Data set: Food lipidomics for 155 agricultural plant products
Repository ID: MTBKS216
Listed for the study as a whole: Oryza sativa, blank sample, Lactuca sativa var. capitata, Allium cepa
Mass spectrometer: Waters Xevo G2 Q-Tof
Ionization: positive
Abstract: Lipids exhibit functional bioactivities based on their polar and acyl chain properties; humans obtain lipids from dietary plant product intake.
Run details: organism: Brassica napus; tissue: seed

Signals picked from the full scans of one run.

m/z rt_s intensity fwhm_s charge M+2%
815.5611 271 3.4e2 8 - -
444.4059 272 1.0e3 13 - -
409.3832 272 3.6e2 4 - -
841.6030 272 3.3e2 8 - -
758.5580 273 1.4e3 5 - -
786.3907 273 1.4e3 7 - -
814.5323 273 7.7e2 11 - -
797.5881 273 6.9e2 7 2 -
787.3239 273 5.1e2 8 - -
895.4874 273 4.4e2 6 - -
536.1628 274 1.7e3 5 - -
814.6312 274 1.6e3 4 - -
399.3486 274 1.3e3 8 - -
279.1613 274 9.3e2 18 - -
740.5126 276 1.2e3 7 1 -
792.6126 276 9.2e2 7 - -
894.5100 276 7.1e2 9 - -
793.6044 276 5.7e2 10 - -
267.1417 276 3.4e2 18 - -
151.0934 277 6.7e2 5 - -
611.4447 278 9.0e2 3 - -
756.5594 278 8.0e2 5 - -
144.9786 278 5.5e2 7 - -
672.5412 278 5.3e2 5 - -
627.4343 278 4.7e2 5 - -
127.1131 278 3.4e2 20 - -
840.5511 279 9.3e2 8 - -
706.6056 279 6.2e2 5 - -
428.3715 279 6.1e2 9 - -
102.0865 279 3.7e2 9 - -
309.2328 279 3.4e2 9 - -
237.1757 280 9.0e2 16 - -
195.1198 280 4.1e2 8 - -
207.1550 280 4.0e2 5 - -
188.9567 281 1.6e3 13 - -
190.9551 281 1.4e3 5 - -
774.5876 281 9.5e2 6 1 -
449.3394 281 6.1e2 10 - -
647.5391 281 5.2e2 6 - -
512.4780 282 1.8e3 6 - -
653.4516 282 1.5e3 5 1 18
338.3365 282 6.2e2 6 - -
762.6049 283 4.9e2 5 - -
405.2599 283 4.1e2 14 - -
418.2406 283 3.9e2 13 - -
556.4907 283 3.6e2 9 - -
621.5091 284 8.3e2 5 - -
433.3259 284 5.2e2 8 - -
139.0465 284 4.7e2 5 - -
504.3175 284 3.6e2 5 - -
279.1570 286 1.2e3 15 - -
151.0972 286 1.1e3 7 - -
420.3305 286 7.0e2 7 - -
371.3097 286 6.4e2 19 - -
399.3196 286 5.3e2 11 - -
449.3296 286 4.5e2 5 - -
674.5555 286 9.0e2 8 - -
792.5516 286 8.0e2 6 1 -
207.1584 286 7.0e2 6 - -
708.6008 286 5.0e2 4 1 -
198.1613 286 4.8e2 19 - -
802.6084 286 3.8e2 5 - -
615.4977 287 1.8e3 4 - -
477.3624 287 5.1e2 8 - -
400.3537 287 4.5e2 9 - -
660.5481 287 4.0e2 7 - -
780.5504 287 3.9e2 6 - -
450.3249 287 3.8e2 5 - -
171.1315 287 3.4e2 12 - -
121.1233 287 1.8e3 27 - -
103.9558 287 4.4e2 6 - -
421.3303 287 3.8e2 3 - -
228.1972 288 1.6e3 27 - -
673.5771 288 1.1e3 5 - -
193.1472 288 1.0e3 5 - -
114.0939 289 7.0e2 13 - -
844.6332 289 4.8e2 4 - -
103.1139 290 1.0e3 6 - -
582.5022 290 7.1e2 6 - -
936.6410 290 3.8e2 5 - -
237.1727 290 3.8e2 8 - -
139.0442 290 3.5e2 8 - -
144.9832 291 1.4e3 35 - -
843.5762 291 5.5e2 8 - -
686.5534 292 8.5e2 4 - -
187.1267 292 3.5e2 14 - -
102.0923 293 4.2e2 5 - -
785.5926 294 5.5e2 6 - -
758.5640 294 4.9e2 11 - -
111.0924 294 3.9e2 17 - -
798.5997 294 7.4e2 10 - -
195.1206 294 6.3e2 9 - -
813.5808 294 6.0e2 8 - -
444.4005 294 5.7e2 18 - -
449.3283 294 3.7e2 9 - -
798.5586 294 3.6e2 8 - -
842.5785 295 1.1e3 14 - -
103.1102 295 5.9e2 7 - -
428.3812 295 4.2e2 21 - -
293.1706 295 3.7e2 20 - -
613.4797 296 1.8e3 9 - -
573.4851 296 1.1e3 9 - -
574.4871 296 8.4e2 9 - -
672.5628 296 4.3e2 7 - -
720.6065 296 3.2e2 6 - -
117.0910 297 5.7e2 4 - -
393.2920 297 5.2e2 11 - -
226.1855 297 4.4e2 9 - -
309.2265 297 4.1e2 11 - -
630.4605 297 3.5e2 5 - -
836.6095 298 1.0e3 7 - -
784.5974 298 9.4e2 10 - -
625.5511 298 4.6e2 5 - -
429.3717 298 4.0e2 14 - -
190.9579 299 1.7e3 59 - -
689.5722 299 5.6e2 7 - -
421.3231 299 4.2e2 4 - -
433.3277 299 4.0e2 10 - -
139.0498 299 3.3e2 9 - -
129.1028 300 1.6e3 74 - -
848.6628 300 9.6e2 4 - -
193.1439 300 8.3e2 16 - -
558.5116 300 7.9e2 8 - -
119.0910 300 6.9e2 5 - -
591.4888 301 8.4e2 4 - -
705.5886 301 5.2e2 7 - -
199.1781 301 3.9e2 5 - -
596.5279 301 3.9e2 7 - -
725.4253 301 3.4e2 7 - -
676.5620 301 1.5e3 6 - -
656.4685 301 1.3e3 5 - -
418.2407 301 5.3e2 7 - -
198.1579 301 3.8e2 3 - -
618.5050 302 1.1e3 8 - -
393.2853 302 7.1e2 8 - -
723.4152 302 6.9e2 7 - -
704.5773 302 6.2e2 6 - -
444.4123 302 5.9e2 7 - -
678.5600 302 4.1e2 8 - -
618.5317 303 1.6e3 5 - -
399.3515 303 1.1e3 7 - -
750.6179 303 7.8e2 11 - -
662.5738 303 7.2e2 8 - -
146.9823 303 7.0e2 10 - -
724.4075 303 6.0e2 7 - -
156.1133 303 3.4e2 23 - -
251.1855 305 1.5e3 66 - -
773.5919 305 6.3e2 7 - -
784.5680 305 6.2e2 7 - -
794.5531 305 5.4e2 4 - -
477.3653 305 4.4e2 13 - -
790.5941 305 4.0e2 8 - -
179.1283 305 3.9e2 3 - -
700.5802 305 3.3e2 7 - -
674.5330 305 1.5e3 6 - -
157.0909 305 1.1e3 3 - -
611.1863 305 8.6e2 6 - -
662.5592 305 8.3e2 12 - -
279.1555 305 8.1e2 6 - -
725.3877 305 5.7e2 6 - -
714.5897 305 5.1e2 5 - -
816.6288 306 6.5e2 3 - -
708.5657 306 5.8e2 8 - -
441.2916 306 4.5e2 7 - -
483.4365 306 4.1e2 6 - -
327.0719 306 3.6e2 10 - -
862.6224 307 1.6e3 7 1 -
661.5455 307 1.5e3 6 - -
623.5064 307 6.8e2 6 - -
199.1706 307 5.4e2 7 - -
700.6002 307 3.6e2 7 - -
477.3761 307 3.5e2 6 - -
584.5204 308 1.8e3 10 - -
641.5470 308 1.3e3 9 - -
293.1746 308 6.0e2 15 - -
167.0349 308 4.9e2 42 - -
166.9608 308 3.9e2 9 - -
384.3460 308 3.4e2 14 - -
399.3456 309 1.7e3 24 - -
441.3667 309 5.2e2 7 - -
139.0444 309 3.7e2 20 - -
699.6008 309 3.6e2 8 - -
844.6075 309 3.3e2 9 - -
228.1946 310 1.4e3 10 - -
786.6034 310 1.3e3 6 - -
279.1611 310 8.5e2 7 - -
572.5150 310 5.8e2 7 - -
622.5355 310 4.2e2 6 - -
585.5371 310 6.9e2 7 - -
164.9577 311 4.3e2 14 - -
782.5628 311 3.9e2 9 - -
114.0923 312 6.3e2 19 - -
107.0739 312 5.0e2 6 - -
309.2292 312 4.5e2 21 - -
184.1425 312 3.3e2 7 - -
399.3391 313 1.3e3 11 - -
371.3191 313 8.6e2 15 - -
821.5696 313 7.7e2 6 - -
810.5654 313 4.3e2 7 - -
631.4707 314 1.3e3 8 - -
